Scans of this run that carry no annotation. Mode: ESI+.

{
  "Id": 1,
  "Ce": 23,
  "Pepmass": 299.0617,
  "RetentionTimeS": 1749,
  "mz": [52.0457, 70.9958, 108.9261, 215.2274, 225.1279, 228.9621, 232.2525, 234.2665, 279.9692],
  "int": [58.1, 58.1, 80.9, 62.3, 100.0, 79.7, 61.3, 66.7, 62.7]
}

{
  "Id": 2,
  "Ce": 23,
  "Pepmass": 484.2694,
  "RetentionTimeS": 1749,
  "mz": [65.0611, 88.9784, 92.0741, 202.0893, 237.0572, 400.8234, 406.8711, 414.2223, 484.2747],
  "int": [54.1, 61.2, 58.5, 100.0, 69.2, 59.2, 60.8, 63.9, 65.5]
}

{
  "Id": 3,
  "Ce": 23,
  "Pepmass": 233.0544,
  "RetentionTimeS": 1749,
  "mz": [109.9817, 118.9832, 202.0893, 233.0542],
  "int": [13.0, 11.8, 22.2, 100.0]
}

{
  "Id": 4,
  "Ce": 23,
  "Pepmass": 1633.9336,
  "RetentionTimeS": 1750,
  "mz": [222.1913, 228.9605, 250.7324, 269.0681, 319.1274, 321.6503, 450.5779, 646.3618, 1197.1678, 1423.3230],
  "int": [57.5, 100.0, 59.7, 65.5, 64.2, 59.6, 60.8, 73.6, 64.9, 73.7]
}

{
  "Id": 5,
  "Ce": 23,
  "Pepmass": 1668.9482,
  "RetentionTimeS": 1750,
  "mz": [410.2474, 726.1606, 1084.0211, 1232.9934],
  "int": [91.1, 83.7, 94.8, 100.0]
}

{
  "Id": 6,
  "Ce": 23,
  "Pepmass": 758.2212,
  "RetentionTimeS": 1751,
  "mz": [149.0450, 239.0953, 281.0509, 299.0616, 341.0182, 355.0699, 359.0288, 415.0367, 429.0884, 503.1071],
  "int": [13.5, 19.4, 30.2, 100.0, 16.1, 42.8, 34.2, 39.8, 56.7, 60.4]
}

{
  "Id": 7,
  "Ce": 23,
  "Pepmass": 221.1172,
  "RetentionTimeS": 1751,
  "mz": [90.9768, 109.0338, 164.9599, 221.1171],
  "int": [18.0, 4.6, 4.2, 100.0]
}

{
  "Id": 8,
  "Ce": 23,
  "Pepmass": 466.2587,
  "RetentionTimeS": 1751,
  "mz": [68.0742, 109.9163, 151.1491, 202.0892, 213.0139, 228.9669, 279.1801],
  "int": [53.5, 45.9, 46.2, 81.8, 46.1, 100.0, 53.0]
}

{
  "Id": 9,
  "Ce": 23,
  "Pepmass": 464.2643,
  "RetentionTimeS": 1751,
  "mz": [62.9142, 88.9781, 109.0098, 134.0694, 167.1427, 202.0776, 203.0843, 304.8085, 362.7034, 374.3320],
  "int": [16.7, 26.6, 17.5, 16.0, 21.6, 100.0, 24.2, 17.0, 22.3, 18.0]
}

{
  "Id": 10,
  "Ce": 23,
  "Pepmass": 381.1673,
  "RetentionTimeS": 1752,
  "mz": [75.9940, 81.8981, 88.9782, 127.9595, 142.9433, 202.0778, 203.9929, 207.1282, 228.9680, 381.1670],
  "int": [5.5, 4.7, 4.6, 4.9, 4.6, 30.9, 5.1, 4.6, 8.3, 100.0]
}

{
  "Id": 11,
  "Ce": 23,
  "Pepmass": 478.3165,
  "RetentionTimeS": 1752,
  "mz": [80.0094, 82.9712, 86.0738, 120.1572, 132.1027, 195.2389, 202.0775, 228.9596, 459.1360],
  "int": [14.8, 17.0, 16.5, 16.3, 17.5, 16.4, 100.0, 20.7, 16.4]
}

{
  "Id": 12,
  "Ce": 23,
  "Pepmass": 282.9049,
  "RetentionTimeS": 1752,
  "mz": [59.8976, 65.0564, 202.0779, 267.7796, 277.7908],
  "int": [17.1, 17.6, 100.0, 15.6, 15.8]
}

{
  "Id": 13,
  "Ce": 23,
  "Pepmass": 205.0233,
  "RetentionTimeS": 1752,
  "mz": [61.9317, 85.9393, 202.0779, 205.0233],
  "int": [7.9, 7.1, 53.7, 100.0]
}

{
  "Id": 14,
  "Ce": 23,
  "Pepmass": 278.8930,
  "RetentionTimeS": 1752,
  "mz": [153.0034, 188.0456, 202.0774, 231.0060, 265.1892],
  "int": [17.5, 19.9, 100.0, 17.1, 16.8]
}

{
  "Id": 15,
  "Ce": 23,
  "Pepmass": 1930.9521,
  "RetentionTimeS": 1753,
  "mz": [151.4759, 151.7712, 160.3615, 202.0780, 203.0818, 220.2329, 268.2304, 942.7543, 961.7942, 1013.6194],
  "int": [20.9, 23.1, 22.3, 100.0, 20.9, 19.2, 21.8, 24.3, 23.3, 23.8]
}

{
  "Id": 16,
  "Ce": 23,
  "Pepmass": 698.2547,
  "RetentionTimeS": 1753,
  "mz": [94.9346, 137.0096, 149.0450, 202.0776, 228.9716, 230.7846, 295.1048, 295.6808, 463.5348],
  "int": [16.4, 13.8, 15.7, 100.0, 22.4, 16.3, 16.7, 14.1, 15.3]
}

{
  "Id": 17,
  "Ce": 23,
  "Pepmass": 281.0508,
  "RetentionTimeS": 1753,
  "mz": [106.0593, 202.0777, 204.0458, 281.0512],
  "int": [15.5, 100.0, 14.5, 45.2]
}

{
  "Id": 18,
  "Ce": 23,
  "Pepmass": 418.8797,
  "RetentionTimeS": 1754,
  "mz": [202.0776, 205.0167, 221.8986, 228.9657, 315.3073, 354.7659, 368.2892, 403.3176],
  "int": [100.0, 14.4, 15.4, 82.5, 16.3, 17.3, 15.8, 15.5]
}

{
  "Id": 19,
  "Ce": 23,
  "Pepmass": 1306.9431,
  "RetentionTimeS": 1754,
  "mz": [279.8449, 292.8596, 403.7262, 880.8538, 1070.7303, 1213.7982],
  "int": [84.0, 85.4, 100.0, 90.0, 88.6, 85.6]
}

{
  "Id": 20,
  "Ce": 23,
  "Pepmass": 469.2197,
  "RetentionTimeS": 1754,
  "mz": [189.2381, 220.2334, 328.8850, 345.3742, 469.2183],
  "int": [21.2, 19.9, 20.8, 21.6, 100.0]
}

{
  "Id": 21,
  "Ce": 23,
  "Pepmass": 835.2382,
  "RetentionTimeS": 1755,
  "mz": [107.9672, 119.1148, 167.8490, 220.0257, 228.9635, 242.8654, 356.0706, 666.1358],
  "int": [65.4, 67.1, 63.3, 69.5, 88.7, 100.0, 95.4, 75.0]
}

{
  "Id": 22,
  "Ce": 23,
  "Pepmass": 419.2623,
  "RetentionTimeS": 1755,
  "mz": [134.9826, 144.8904, 189.9426, 202.0893, 228.9683, 289.0950, 365.7901],
  "int": [45.2, 54.6, 40.9, 100.0, 69.4, 46.7, 51.2]
}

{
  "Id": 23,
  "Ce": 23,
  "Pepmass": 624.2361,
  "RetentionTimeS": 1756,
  "mz": [79.5786, 117.2809, 164.1111, 219.5830, 268.5037, 312.3753, 480.4963],
  "int": [100.0, 87.5, 80.1, 99.0, 92.2, 96.8, 86.7]
}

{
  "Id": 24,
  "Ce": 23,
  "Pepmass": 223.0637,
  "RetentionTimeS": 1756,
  "mz": [62.8244, 64.8371, 82.2509, 96.2449, 223.0635],
  "int": [16.1, 15.4, 15.6, 17.9, 100.0]
}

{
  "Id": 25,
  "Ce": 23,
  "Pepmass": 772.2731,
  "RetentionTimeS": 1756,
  "mz": [88.9781, 136.7789, 395.6903],
  "int": [99.1, 79.2, 100.0]
}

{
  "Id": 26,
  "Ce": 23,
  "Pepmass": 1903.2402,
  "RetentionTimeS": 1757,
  "mz": [155.2699, 223.6965, 379.4770, 463.3705, 686.5682, 1591.0242, 1883.7523],
  "int": [76.0, 62.5, 72.8, 73.4, 74.6, 77.1, 100.0]
}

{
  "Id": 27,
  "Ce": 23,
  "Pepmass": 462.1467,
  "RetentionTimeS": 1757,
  "mz": [60.0356, 62.0651, 95.1238, 96.9188, 153.1642, 202.0893, 220.7801, 357.0409, 399.0200, 430.0094],
  "int": [53.2, 67.5, 62.5, 58.0, 61.0, 100.0, 58.3, 58.8, 63.1, 57.3]
}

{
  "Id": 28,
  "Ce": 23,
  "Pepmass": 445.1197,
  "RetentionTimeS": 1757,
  "mz": [129.8742, 169.0433, 202.0892, 280.7158, 359.0292, 367.8607, 442.8571],
  "int": [53.7, 49.8, 100.0, 56.4, 72.9, 55.0, 50.9]
}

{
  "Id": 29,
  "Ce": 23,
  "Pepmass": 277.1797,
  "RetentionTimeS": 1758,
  "mz": [52.9611, 88.9783, 91.9255, 110.9267, 180.2177, 221.1178, 228.9558, 228.9712, 243.8619, 277.1796],
  "int": [9.1, 10.9, 8.5, 8.5, 9.0, 9.6, 16.2, 44.4, 7.8, 100.0]
}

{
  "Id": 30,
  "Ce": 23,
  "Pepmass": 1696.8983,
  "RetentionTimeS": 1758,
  "mz": [166.0337, 175.1318, 201.8022, 226.9864, 228.9621, 269.8434, 466.7958, 837.0757, 1177.7444, 1202.0316],
  "int": [71.2, 84.1, 87.1, 84.0, 72.9, 74.7, 85.2, 100.0, 83.0, 78.3]
}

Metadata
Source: Homo sapiens
MS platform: Thermo Orbitrap Exploris 240
Treatment: mock infection
Strain: HFF-hTERT fibroblasts
Time: 24 hours post infection
Material: cultured fibroblast cells
This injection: infection status: Uninfected; chromatography: Reversed phase; Phenomenex Kinetex C18 (100 x 2.1mm,2.6um)
Data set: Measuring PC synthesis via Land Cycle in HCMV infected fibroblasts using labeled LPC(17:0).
